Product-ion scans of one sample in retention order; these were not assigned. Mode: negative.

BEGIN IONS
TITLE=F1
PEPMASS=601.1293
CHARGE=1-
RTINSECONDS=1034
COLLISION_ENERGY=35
258.1942 86
340.9255 37
355.2874 16
383.2390 82
502.4243 42
503.1873 23
538.4678 21
541.1985 13
556.5031 19
557.4890 21
581.8343 18
582.7557 75
583.4273 100
584.4667 42
END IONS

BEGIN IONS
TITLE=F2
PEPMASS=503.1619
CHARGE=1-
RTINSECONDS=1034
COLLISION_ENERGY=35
261.2040 23
340.9397 53
373.2145 15
374.1482 32
383.2920 45
387.2890 9
412.8462 13
442.9715 43
458.2777 38
459.3152 18
472.8461 13
484.2554 100
485.2028 74
486.3581 45
END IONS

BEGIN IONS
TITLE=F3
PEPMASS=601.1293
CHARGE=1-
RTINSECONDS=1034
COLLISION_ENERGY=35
179.0276 10
221.1186 11
259.1453 8
341.0275 36
355.1022 13
383.1769 76
442.8610 11
470.3229 12
503.4182 9
557.2842 14
558.3093 11
566.3416 9
583.2779 100
584.3155 93
END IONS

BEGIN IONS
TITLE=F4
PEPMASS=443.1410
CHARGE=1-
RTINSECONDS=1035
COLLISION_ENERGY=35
171.0070 4
201.1488 4
355.2500 14
356.2674 2
380.3526 3
398.3680 5
400.3063 7
412.3046 100
413.3577 24
424.3203 5
425.3532 9
END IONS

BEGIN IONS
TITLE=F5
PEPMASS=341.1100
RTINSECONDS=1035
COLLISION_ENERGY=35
112.9715 33
178.9677 77
182.1494 30
210.0416 41
213.1443 23
220.9316 36
226.1336 40
266.2074 53
296.3043 30
297.2687 51
310.1604 53
322.1634 29
323.1271 100
324.1077 32
END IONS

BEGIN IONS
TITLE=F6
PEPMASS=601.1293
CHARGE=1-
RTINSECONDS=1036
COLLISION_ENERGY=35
179.0612 13
341.0225 37
355.1759 14
383.2275 73
442.9445 13
470.3402 13
484.4245 13
502.4689 26
503.3801 22
556.3113 19
557.3071 14
582.2778 35
583.3207 100
584.4052 27
END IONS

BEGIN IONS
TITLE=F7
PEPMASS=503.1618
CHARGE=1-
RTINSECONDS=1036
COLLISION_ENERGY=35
179.0057 11
323.2432 7
341.0669 100
373.2563 8
374.2675 8
383.2370 84
412.8776 25
443.0142 62
458.3640 7
467.2028 12
472.7894 10
484.3225 34
485.2169 46
486.3678 15
END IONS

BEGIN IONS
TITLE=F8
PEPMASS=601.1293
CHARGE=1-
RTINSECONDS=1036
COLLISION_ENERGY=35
341.0241 32
355.2029 17
373.2047 12
383.2014 82
384.3061 12
443.0201 17
465.2978 12
470.3083 24
485.2432 11
503.0261 17
557.2936 24
583.3840 100
584.2971 90
585.3779 13
END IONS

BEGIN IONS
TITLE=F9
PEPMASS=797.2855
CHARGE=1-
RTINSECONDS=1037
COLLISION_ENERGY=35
275.2440 13
293.2454 96
454.7130 12
464.4001 16
542.5746 14
569.4434 15
661.0214 23
698.4816 13
699.5117 29
752.4528 29
753.4586 13
767.5739 19
778.2989 86
779.3022 100
END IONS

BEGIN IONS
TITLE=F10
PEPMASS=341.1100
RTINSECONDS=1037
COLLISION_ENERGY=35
160.8526 10
179.0040 100
185.0446 12
213.1999 17
217.2187 11
221.1593 36
226.2133 46
266.2400 64
267.2344 10
295.1136 10
297.1364 82
310.3109 18
323.1485 94
324.3493 14
END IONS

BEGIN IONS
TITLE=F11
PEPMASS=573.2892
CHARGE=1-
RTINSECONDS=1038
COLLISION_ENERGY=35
511.3065 5
537.2424 2
555.3207 100
556.4207 4
END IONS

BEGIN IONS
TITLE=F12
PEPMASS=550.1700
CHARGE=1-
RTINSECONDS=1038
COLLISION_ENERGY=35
259.1117 16
342.0358 8
346.1666 10
360.2656 9
444.1064 14
488.3509 9
503.0807 38
504.0932 100
505.2383 11
506.1789 40
515.2557 7
531.2593 44
532.2771 54
540.6727 9
END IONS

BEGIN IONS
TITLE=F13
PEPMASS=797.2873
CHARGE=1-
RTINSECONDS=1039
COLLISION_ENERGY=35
293.1861 100
473.3925 5
502.9176 5
610.3701 5
612.2414 12
629.3070 6
688.8543 8
698.5110 10
699.3364 30
752.4958 5
761.6019 8
778.4378 16
779.5250 30
780.1873 13
END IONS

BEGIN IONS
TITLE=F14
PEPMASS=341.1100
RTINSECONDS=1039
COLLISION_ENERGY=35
112.9332 21
171.0930 28
179.0543 100
182.2332 62
203.1886 18
213.2589 36
221.0198 21
226.2255 62
266.1974 26
280.1608 17
291.1334 23
297.2949 43
323.2291 79
324.2272 36
END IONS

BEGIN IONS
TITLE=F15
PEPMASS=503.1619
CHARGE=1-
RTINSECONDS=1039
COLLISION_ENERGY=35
261.2791 11
342.0984 13
375.1702 11
383.4089 8
384.1011 15
414.0162 13
442.2845 7
444.0132 16
459.2744 9
460.2707 10
474.2003 14
485.4704 15
486.3172 100
487.3559 9
END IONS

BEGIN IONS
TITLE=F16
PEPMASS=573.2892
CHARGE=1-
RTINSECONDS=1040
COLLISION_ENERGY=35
511.3216 5
555.3317 100
556.3933 3
END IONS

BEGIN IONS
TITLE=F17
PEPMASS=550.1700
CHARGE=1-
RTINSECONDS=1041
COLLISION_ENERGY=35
259.1824 10
342.3270 6
414.0062 6
452.3163 7
488.1180 22
502.4931 10
503.1350 47
504.0402 100
505.1859 25
506.3812 20
520.3552 7
531.4639 52
532.3591 34
540.3140 9
END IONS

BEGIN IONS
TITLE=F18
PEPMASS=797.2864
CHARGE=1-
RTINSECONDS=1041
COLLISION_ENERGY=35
293.2407 100
454.3470 17
605.2339 14
635.3947 12
650.3639 12
660.7949 20
661.4355 24
699.5539 48
749.2867 13
752.5520 60
761.4870 17
778.3285 76
779.3380 86
780.4625 15
END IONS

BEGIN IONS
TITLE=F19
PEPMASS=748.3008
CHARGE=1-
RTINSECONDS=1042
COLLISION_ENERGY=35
244.1444 100
341.1469 9
383.2083 29
443.0248 22
477.4700 8
502.8939 21
612.1558 6
615.5970 7
650.3981 13
686.2712 6
704.4490 11
712.1412 23
729.8441 23
730.4633 58
END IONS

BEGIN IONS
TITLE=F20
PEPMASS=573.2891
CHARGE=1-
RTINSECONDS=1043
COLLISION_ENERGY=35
511.3880 4
555.3254 100
556.3443 4
END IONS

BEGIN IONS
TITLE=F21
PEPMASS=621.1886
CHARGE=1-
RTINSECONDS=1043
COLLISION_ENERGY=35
279.2071 6
341.0883 49
383.2410 44
412.7477 17
443.0152 55
485.0591 11
503.0651 100
522.1677 6
540.2950 6
576.3984 8
577.3412 7
585.3618 8
602.3192 22
603.2650 67
END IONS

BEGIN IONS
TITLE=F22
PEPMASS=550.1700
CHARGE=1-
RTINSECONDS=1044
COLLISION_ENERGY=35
259.0693 10
293.1793 9
346.3416 7
360.2214 8
443.9180 7
488.1172 10
502.4232 8
503.0822 43
504.1260 100
505.3460 16
506.3406 20
520.2557 10
531.3434 36
532.2476 48
END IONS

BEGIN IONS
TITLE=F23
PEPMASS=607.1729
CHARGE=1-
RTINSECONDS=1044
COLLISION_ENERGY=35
341.0657 16
383.1576 20
413.0894 12
471.3878 12
477.3865 26
492.3776 21
503.1874 16
509.2089 28
516.2903 14
517.2360 14
562.3566 19
563.3201 14
588.4615 54
589.3036 100
END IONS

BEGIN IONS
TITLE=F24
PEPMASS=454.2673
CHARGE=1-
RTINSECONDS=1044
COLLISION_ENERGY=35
180.1551 5
195.1591 3
198.2294 8
206.0145 6
211.1741 3
224.1427 17
242.1860 44
290.1867 16
308.3039 100
393.4531 4
410.2716 6
435.3770 4
436.2989 36
437.3062 3
END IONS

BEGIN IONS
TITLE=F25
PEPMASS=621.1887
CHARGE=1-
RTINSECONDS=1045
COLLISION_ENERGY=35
322.9828 4
340.9919 50
383.2098 46
412.9073 13
442.9937 54
485.0821 14
503.0215 100
522.4627 6
540.3611 6
576.3751 5
585.2203 6
586.4472 5
602.2765 21
603.3957 62
END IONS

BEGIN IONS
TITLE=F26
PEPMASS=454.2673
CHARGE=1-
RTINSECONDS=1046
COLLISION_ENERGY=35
180.0260 5
195.1170 3
198.1544 9
206.0341 6
211.1854 3
224.1167 20
242.1564 43
290.2519 17
308.2251 100
393.3512 3
409.1806 2
410.4296 6
436.3268 39
437.3617 6
END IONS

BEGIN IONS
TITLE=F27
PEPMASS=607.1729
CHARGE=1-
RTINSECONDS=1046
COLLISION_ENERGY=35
250.1444 10
341.3724 22
383.1747 25
458.0208 10
477.1983 44
478.3072 19
502.8490 31
508.0912 17
509.3533 12
542.2427 22
562.5314 18
571.3410 11
588.4427 100
589.4245 98
END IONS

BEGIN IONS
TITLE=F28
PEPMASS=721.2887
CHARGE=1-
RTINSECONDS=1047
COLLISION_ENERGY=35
217.0972 45
341.1044 51
383.1924 100
412.8134 10
442.2031 5
442.9894 51
484.9873 5
503.0370 39
585.2821 6
623.3021 31
685.1272 6
702.3060 60
703.2996 46
704.1672 10
END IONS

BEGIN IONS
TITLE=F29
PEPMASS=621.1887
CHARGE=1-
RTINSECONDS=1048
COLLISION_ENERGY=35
279.2198 4
341.0420 42
383.1593 43
412.5047 11
413.1699 8
442.9600 43
485.3419 9
503.1387 100
505.6797 5
522.3525 6
576.4197 4
577.4036 5
602.3671 20
603.4346 60
END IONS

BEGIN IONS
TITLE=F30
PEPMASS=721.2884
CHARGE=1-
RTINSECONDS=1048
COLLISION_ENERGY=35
217.1892 34
341.0330 78
383.2422 100
412.9006 13
442.5012 26
443.1106 59
485.1503 33
503.1135 44
535.9812 19
623.5031 15
684.0681 12
702.4510 36
703.2664 31
704.4998 23
END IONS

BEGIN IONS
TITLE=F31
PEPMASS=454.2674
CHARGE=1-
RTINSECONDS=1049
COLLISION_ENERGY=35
195.1096 3
198.1516 9
206.1848 7
224.1168 16
242.1557 43
290.2018 14
308.2574 100
393.3686 5
409.2780 3
410.3844 5
436.2871 48
437.3745 5
END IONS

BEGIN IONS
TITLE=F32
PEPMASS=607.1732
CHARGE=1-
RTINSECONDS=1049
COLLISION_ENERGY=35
389.0974 12
443.2556 13
477.3228 21
502.9948 27
508.1561 18
509.2947 39
542.3406 32
562.3648 32
563.4606 23
576.8805 18
577.5320 13
588.2709 100
589.4101 96
597.9648 15
END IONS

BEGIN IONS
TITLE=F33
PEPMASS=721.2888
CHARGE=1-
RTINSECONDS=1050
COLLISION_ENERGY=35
217.1668 46
323.0469 5
341.0786 48
383.1710 100
412.2079 5
412.8907 11
442.9301 44
485.0411 7
503.0967 54
605.5975 5
623.3367 19
676.1956 5
702.3925 48
703.3719 29
END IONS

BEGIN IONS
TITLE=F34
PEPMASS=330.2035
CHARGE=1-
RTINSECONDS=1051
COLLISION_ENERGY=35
145.1200 3
229.2433 7
286.2115 100
312.1195 5
END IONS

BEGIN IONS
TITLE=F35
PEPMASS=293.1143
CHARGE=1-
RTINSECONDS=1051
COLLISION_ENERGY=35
128.0066 7
164.0882 15
249.2179 7
275.1081 100
END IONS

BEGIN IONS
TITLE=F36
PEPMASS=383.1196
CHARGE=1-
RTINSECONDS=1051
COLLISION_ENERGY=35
112.8654 19
118.9587 9
130.9661 12
142.8910 21
179.0630 18
185.0765 12
203.0213 24
221.0793 12
235.1674 36
263.0315 16
321.1632 100
339.2205 16
364.4319 16
365.3174 19
END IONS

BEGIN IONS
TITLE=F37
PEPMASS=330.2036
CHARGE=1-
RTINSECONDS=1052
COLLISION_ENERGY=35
145.1371 5
229.1617 7
286.2738 100
312.2963 5
END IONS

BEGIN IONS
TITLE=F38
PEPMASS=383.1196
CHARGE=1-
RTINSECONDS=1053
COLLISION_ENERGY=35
112.9851 19
119.0391 9
140.9336 11
142.9440 24
160.9771 22
179.0082 41
203.0708 27
221.1457 22
235.1331 22
263.1339 33
298.2354 12
321.1183 100
339.2346 21
365.2584 31
END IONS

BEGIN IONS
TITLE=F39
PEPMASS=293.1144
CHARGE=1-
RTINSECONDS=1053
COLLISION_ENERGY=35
127.9643 7
164.0273 16
249.1857 6
275.1145 100
END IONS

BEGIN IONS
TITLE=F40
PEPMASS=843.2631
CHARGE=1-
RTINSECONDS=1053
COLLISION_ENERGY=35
311.2041 13
579.0858 12
680.9627 9
709.4786 8
711.5799 11
738.8072 9
745.4299 37
781.5202 18
783.2374 10
794.2946 9
795.4374 8
812.5068 8
824.4421 100
825.4304 57
END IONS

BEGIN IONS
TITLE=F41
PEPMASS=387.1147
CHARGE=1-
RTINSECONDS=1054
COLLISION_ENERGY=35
126.9630 9
144.9940 12
222.1977 7
240.2234 38
241.1270 6
255.0304 6
258.2422 6
299.1672 9
341.0738 13
342.2926 18
343.2212 16
356.2591 69
357.2216 18
369.1624 100
END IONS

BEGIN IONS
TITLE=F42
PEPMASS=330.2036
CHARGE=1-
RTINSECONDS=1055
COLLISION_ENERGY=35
145.1172 5
229.1758 6
286.1508 100
312.1724 4
END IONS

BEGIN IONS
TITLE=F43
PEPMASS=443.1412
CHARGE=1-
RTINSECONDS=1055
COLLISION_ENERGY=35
171.0207 2
201.0076 3
341.1848 5
355.2744 18
356.3933 6
380.4231 4
383.2798 10
398.0648 6
399.2796 3
400.3669 7
412.3975 100
413.4048 41
424.2527 7
425.3321 13
END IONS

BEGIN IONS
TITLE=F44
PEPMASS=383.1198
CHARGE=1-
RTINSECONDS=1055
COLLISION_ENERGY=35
113.0456 19
125.0131 9
130.9118 11
140.9130 7
143.0359 40
161.1330 12
179.0689 33
203.0812 40
221.1142 23
235.1289 27
263.0014 23
321.0955 100
339.2858 12
365.2834 34
END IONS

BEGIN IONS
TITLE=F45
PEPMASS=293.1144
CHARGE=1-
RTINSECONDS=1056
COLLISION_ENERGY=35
127.9408 7
163.9938 15
249.1977 6
275.1130 100
END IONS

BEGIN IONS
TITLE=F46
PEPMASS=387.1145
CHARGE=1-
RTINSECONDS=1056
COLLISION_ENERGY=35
127.0263 12
145.0412 15
201.0564 7
222.1634 10
240.1500 56
241.2497 9
299.1588 9
340.9867 19
342.1458 12
343.3341 16
356.3558 60
357.3108 13
369.1625 100
370.1779 7
END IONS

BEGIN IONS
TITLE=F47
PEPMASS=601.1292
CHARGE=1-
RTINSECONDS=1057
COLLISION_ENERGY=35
221.0261 19
258.1561 56
259.0341 13
340.9857 41
355.1740 13
383.2297 100
442.9934 15
485.3395 13
502.9167 33
556.1648 18
566.3159 13
582.4407 66
583.3914 93
584.3953 47
END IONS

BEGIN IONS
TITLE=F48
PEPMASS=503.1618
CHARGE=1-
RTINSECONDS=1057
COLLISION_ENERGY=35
179.0159 16
261.1201 3
310.9091 4
341.0727 100
347.3235 3
383.1637 80
412.8906 19
442.9952 56
458.2758 8
472.2199 5
473.2336 6
484.3761 15
485.2284 38
486.3219 7
END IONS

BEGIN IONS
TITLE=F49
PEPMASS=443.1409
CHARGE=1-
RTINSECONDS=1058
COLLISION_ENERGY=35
170.9539 4
201.0896 6
355.3115 13
356.3489 3
380.3571 4
398.4244 4
399.4378 2
412.2778 100
413.3410 22
424.4110 5
425.2852 7
END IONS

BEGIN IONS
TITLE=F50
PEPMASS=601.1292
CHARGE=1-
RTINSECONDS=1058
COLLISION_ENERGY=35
179.0305 16
341.1630 45
355.3321 12
383.2205 100
384.2199 22
443.0721 21
503.2882 15
504.3693 13
541.0671 13
558.4038 15
566.3268 10
567.4384 11
583.3865 96
584.3547 64
END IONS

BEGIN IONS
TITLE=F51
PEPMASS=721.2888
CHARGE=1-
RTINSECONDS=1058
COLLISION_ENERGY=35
217.0703 65
341.0591 100
342.1942 18
383.2751 98
384.2473 37
442.9656 65
443.8326 13
503.0838 58
503.9765 20
624.4461 13
703.4323 45
704.3746 70
705.1136 19
713.0175 11
END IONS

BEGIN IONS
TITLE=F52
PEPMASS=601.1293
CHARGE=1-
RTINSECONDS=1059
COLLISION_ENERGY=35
179.0393 11
221.0468 8
258.2053 36
341.1119 39
355.2694 9
383.1621 100
442.9688 10
502.3873 13
503.3303 8
556.3300 11
566.4244 9
582.3716 24
583.3714 69
584.3688 16
END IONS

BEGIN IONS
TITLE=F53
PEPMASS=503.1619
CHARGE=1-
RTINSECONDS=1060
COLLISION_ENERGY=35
178.9249 11
323.1874 13
341.0671 100
383.1994 75
412.8908 18
442.5248 10
443.1364 55
458.3245 18
459.3548 12
472.4123 9
473.2370 20
484.3982 40
485.2653 63
486.3074 12
END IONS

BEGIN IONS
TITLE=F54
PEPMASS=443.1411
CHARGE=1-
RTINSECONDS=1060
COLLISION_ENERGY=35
171.1441 3
201.0827 3
355.3102 12
356.2854 4
380.3075 3
395.2909 2
398.3633 6
399.3656 3
412.2790 100
413.3277 24
424.2762 5
425.2952 5
END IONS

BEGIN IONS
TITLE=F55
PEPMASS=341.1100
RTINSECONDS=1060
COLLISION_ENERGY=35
179.0300 100
182.1957 27
209.1143 16
210.2507 26
221.1030 31
224.2179 15
226.1621 18
240.0499 18
266.1559 23
297.2788 53
310.2160 23
311.1294 14
323.2026 50
324.1932 18
END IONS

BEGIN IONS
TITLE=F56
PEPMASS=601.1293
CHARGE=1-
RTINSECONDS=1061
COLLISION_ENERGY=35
341.0490 54
342.1693 10
355.2733 14
383.1489 81
384.1865 20
443.0488 12
470.3445 11
485.2928 12
504.3165 10
541.1049 19
566.4272 12
571.3295 10
583.3099 100
584.2582 72
END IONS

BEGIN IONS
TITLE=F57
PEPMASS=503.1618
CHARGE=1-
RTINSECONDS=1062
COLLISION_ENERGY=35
161.0280 7
179.0289 17
261.2420 8
323.2200 7
341.0833 100
374.3647 8
383.2492 82
412.9492 26
442.9304 68
458.3775 15
473.1411 13
484.3520 50
485.1928 53
486.3434 16
END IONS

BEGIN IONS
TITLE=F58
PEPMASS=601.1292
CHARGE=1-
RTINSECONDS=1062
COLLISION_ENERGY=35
258.2424 40
341.0969 50
355.3440 15
383.2957 100
443.1178 13
470.3962 11
502.4201 11
503.4288 12
556.5721 19
566.3821 14
571.3531 11
582.3384 41
583.3304 95
584.3792 45
END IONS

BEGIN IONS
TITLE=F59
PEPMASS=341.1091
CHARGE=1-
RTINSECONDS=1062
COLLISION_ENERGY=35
160.9612 15
169.0858 12
179.0786 100
182.0158 19
210.2515 17
221.1678 36
226.1462 51
251.1346 15
266.2369 30
297.2321 39
297.8863 16
310.3145 25
323.2739 46
326.3312 11
END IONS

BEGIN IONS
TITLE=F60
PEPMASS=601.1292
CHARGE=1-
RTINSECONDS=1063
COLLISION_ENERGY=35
178.9716 13
341.0451 39
355.3288 13
383.1360 100
384.2038 13
442.9299 26
470.1907 10
503.3021 9
504.3420 13
541.1873 11
557.3166 20
558.2870 11
583.3344 79
584.2879 59
END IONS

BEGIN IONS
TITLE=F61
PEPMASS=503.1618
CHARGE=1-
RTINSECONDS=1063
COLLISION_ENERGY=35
256.1482 6
261.2973 7
341.1333 6
342.0803 11
374.9437 7
384.2981 7
424.3415 6
442.1975 17
443.7418 6
460.4198 18
468.1201 8
474.1839 8
486.2014 100
487.3063 8
END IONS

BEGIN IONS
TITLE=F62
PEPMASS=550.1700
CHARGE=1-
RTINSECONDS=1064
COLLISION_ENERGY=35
259.1537 9
293.2139 7
323.3441 6
340.9739 8
360.3103 7
442.9785 6
443.8737 7
484.3087 6
503.1780 36
504.1258 100
505.4129 15
506.3279 15
531.2536 35
532.2896 32
END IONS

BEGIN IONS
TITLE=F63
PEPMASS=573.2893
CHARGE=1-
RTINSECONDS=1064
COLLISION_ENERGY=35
511.3990 4
555.3180 100
556.2452 3
END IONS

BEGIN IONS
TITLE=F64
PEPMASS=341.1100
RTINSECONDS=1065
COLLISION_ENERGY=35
100.9039 15
161.0367 26
175.9174 15
179.0009 100
182.1396 27
221.1989 34
226.1923 54
253.0796 15
266.1536 52
280.8988 23
296.3506 22
297.2363 40
310.2349 36
323.1870 81
END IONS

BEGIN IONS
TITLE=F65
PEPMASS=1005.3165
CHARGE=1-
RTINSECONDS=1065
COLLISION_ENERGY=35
541.4568 38
546.3994 32
555.2080 35
573.3733 46
662.3698 86
690.7423 36
734.1888 52
906.5768 38
925.1931 47
945.1582 38
954.6365 34
972.7354 49
986.6899 94
987.5210 100
END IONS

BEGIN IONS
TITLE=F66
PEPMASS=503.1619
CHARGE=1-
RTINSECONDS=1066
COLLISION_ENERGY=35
256.0006 13
341.9850 13
375.4139 8
383.0885 7
384.2011 13
442.2350 15
444.0410 16
460.2378 17
469.3529 10
473.4353 13
474.3172 8
485.2666 14
486.2436 100
487.3500 16
END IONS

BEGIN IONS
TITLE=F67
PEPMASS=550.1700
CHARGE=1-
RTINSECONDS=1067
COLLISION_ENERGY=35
259.1121 10
341.0647 8
346.1884 6
435.2427 5
443.4185 11
488.0751 7
502.8730 18
504.0913 100
505.3908 5
506.3439 15
514.1898 6
520.1378 7
531.3948 24
532.3566 39
END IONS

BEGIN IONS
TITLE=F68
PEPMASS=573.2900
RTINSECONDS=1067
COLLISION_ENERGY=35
511.2982 4
537.2538 3
555.2895 100
556.3583 4
END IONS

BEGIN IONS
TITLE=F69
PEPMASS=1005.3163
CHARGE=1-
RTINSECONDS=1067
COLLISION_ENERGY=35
352.9708 11
529.4191 20
558.3861 22
573.3345 10
646.6586 13
726.4620 18
762.2214 9
781.4624 10
868.3318 12
906.6044 25
958.3707 10
969.1410 30
986.5706 33
987.6158 100
END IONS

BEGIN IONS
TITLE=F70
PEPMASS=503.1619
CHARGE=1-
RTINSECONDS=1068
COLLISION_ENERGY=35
256.0913 15
261.1382 9
342.1016 15
384.1877 16
389.3454 8
424.1280 8
442.1765 25
443.7633 18
460.3885 17
468.3846 7
473.2586 10
474.3413 9
485.4466 35
486.2905 100
END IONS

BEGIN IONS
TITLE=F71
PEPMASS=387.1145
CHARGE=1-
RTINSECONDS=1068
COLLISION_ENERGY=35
126.9335 9
145.1332 19
222.0478 7
240.1039 92
241.1634 9
299.3002 4
324.3051 4
341.0615 28
342.1743 9
343.1877 11
356.3023 46
357.2278 14
368.4124 13
369.2440 100
END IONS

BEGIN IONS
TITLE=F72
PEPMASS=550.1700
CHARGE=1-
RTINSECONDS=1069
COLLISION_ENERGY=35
259.1536 12
267.0736 5
342.1443 7
360.1859 7
444.1732 6
488.3874 9
503.5333 65
504.2665 100
505.3353 14
506.2575 26
516.1662 8
520.3882 10
531.2678 34
532.2311 42
END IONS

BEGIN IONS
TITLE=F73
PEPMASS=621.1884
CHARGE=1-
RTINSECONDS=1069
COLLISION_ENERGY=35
279.2498 12
323.1353 5
341.1070 66
383.1705 35
412.8651 15
443.0266 53
484.9643 11
503.0877 100
540.3743 4
576.6110 6
577.4423 6
585.2294 4
602.4681 26
603.3729 48
END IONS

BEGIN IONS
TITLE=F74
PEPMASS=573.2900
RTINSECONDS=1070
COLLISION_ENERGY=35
511.3107 6
537.2711 2
555.2767 100
556.2825 4
END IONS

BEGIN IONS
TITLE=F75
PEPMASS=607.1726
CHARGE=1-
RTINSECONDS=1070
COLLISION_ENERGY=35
249.9981 16
340.9295 38
383.1321 31
442.8686 23
471.5237 17
473.8623 17
477.3666 17
491.2067 31
508.3513 31
545.2527 16
576.4026 30
577.2230 20
588.1149 100
589.3688 67
END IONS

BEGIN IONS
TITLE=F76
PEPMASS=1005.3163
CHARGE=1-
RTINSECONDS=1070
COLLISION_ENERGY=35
602.4135 31
667.3721 16
679.1835 14
692.3047 14
718.1584 21
723.0323 11
901.1729 15
906.5665 52
907.8490 28
969.4196 28
974.6670 25
985.8604 32
986.7260 57
987.3711 100
END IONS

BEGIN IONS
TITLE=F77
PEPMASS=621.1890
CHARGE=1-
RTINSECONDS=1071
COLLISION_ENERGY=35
178.9451 4
279.2262 11
341.0687 56
383.1628 26
412.7482 19
442.4936 10
443.1211 45
473.1195 4
485.1188 7
503.0577 100
522.2280 4
585.2226 3
602.4590 25
603.4101 39
END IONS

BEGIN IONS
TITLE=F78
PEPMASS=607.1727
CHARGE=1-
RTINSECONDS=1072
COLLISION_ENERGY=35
250.1810 21
341.1171 19
385.1600 15
460.2534 20
471.3857 18
477.2034 43
478.4453 17
503.0059 35
508.2998 35
542.2606 29
560.2641 24
562.3701 20
588.2629 86
589.2338 100
END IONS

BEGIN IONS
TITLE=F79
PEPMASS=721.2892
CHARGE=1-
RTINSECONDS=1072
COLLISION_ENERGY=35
217.1037 31
341.0728 50
383.2587 100
442.8755 22
458.2205 5
485.1500 7
503.1356 33
545.3038 4
605.1309 3
615.9330 4
623.4306 7
661.1093 6
702.3414 23
703.4749 11
END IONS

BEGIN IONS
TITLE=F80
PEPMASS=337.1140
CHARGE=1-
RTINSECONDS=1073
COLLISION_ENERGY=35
100.9678 14
110.9814 10
124.9434 4
128.9234 12
130.9285 2
146.9905 11
163.0121 6
173.0012 6
191.0902 14
203.1895 2
247.0957 100
293.1982 14
307.2530 4
319.2302 4
END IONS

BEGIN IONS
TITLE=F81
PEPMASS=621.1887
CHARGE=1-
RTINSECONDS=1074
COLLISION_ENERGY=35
279.2022 10
280.9450 5
341.0581 57
383.1838 44
412.9059 20
442.9381 55
485.0766 14
503.0137 100
523.0886 6
576.3511 6
577.3491 6
585.1721 5
602.2819 33
603.3719 57
END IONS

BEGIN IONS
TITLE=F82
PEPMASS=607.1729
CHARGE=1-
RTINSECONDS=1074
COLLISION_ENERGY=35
250.0723 25
383.2682 32
442.9142 29
444.2224 34
477.0717 23
478.4877 25
503.0602 37
508.4376 27
509.4046 27
542.4528 24
563.4058 26
588.3375 100
589.4109 81
590.3342 26
END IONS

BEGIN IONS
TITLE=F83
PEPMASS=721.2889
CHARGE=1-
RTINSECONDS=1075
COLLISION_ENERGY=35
217.2038 26
340.9938 57
383.2475 100
412.8979 19
442.4666 8
443.0975 42
485.1826 8
502.9790 48
589.3687 6
623.3997 7
684.1923 4
702.2704 36
703.3694 21
704.5961 4
END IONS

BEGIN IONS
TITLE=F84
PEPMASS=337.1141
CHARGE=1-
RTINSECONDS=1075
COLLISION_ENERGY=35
100.9227 15
110.9829 16
124.9773 4
128.9890 7
147.0147 11
162.9937 7
173.0720 8
191.0634 11
203.0699 3
247.1131 100
293.1926 13
319.0780 4
END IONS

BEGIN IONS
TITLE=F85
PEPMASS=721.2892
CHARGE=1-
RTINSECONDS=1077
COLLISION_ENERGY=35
217.1127 22
221.0781 5
323.1314 4
341.0989 62
383.1721 100
383.8580 3
412.8389 15
442.9749 43
485.1519 8
502.9772 51
623.4211 5
661.2783 4
702.2983 25
703.3767 16
END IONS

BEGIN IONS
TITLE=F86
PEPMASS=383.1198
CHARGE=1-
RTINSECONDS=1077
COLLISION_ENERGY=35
112.9970 19
118.9939 13
142.9703 35
160.9821 19
178.9622 35
185.0901 12
203.0427 28
221.0432 32
235.0885 38
263.1261 17
321.1872 100
323.0326 11
339.1518 14
365.1983 32
END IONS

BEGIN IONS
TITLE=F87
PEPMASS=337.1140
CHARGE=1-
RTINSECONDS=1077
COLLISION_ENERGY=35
100.9206 14
110.9375 16
128.8919 6
144.9409 4
146.9809 8
163.0518 5
172.9639 7
191.0666 17
203.2036 3
221.1038 3
247.0685 100
293.0838 15
307.2381 3
319.2144 2
END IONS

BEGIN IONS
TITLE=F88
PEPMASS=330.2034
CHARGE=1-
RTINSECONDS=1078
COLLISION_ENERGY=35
229.2135 6
286.2102 100
312.1838 4
END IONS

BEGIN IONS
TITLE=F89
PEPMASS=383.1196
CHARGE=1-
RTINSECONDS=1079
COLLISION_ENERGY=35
112.9490 17
141.0144 14
142.9525 37
161.0360 16
178.9908 35
203.0398 38
221.0420 29
235.1720 30
263.1286 20
321.1878 100
323.1310 13
339.1998 13
365.2090 38
368.2726 11
END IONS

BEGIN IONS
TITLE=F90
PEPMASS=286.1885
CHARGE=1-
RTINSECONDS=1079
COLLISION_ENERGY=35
173.0914 4
211.2123 2
226.2300 4
244.1443 100
269.1635 12
END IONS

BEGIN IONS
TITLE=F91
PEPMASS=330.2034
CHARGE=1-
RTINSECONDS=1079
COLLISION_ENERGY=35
229.2343 7
286.2312 100
312.2247 5
END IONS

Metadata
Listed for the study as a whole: food metagenome, blank sample
Mass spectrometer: LTQ-FT (Thermo Fisher Scientific)
This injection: food: Natto; organism: food metagenome
Project: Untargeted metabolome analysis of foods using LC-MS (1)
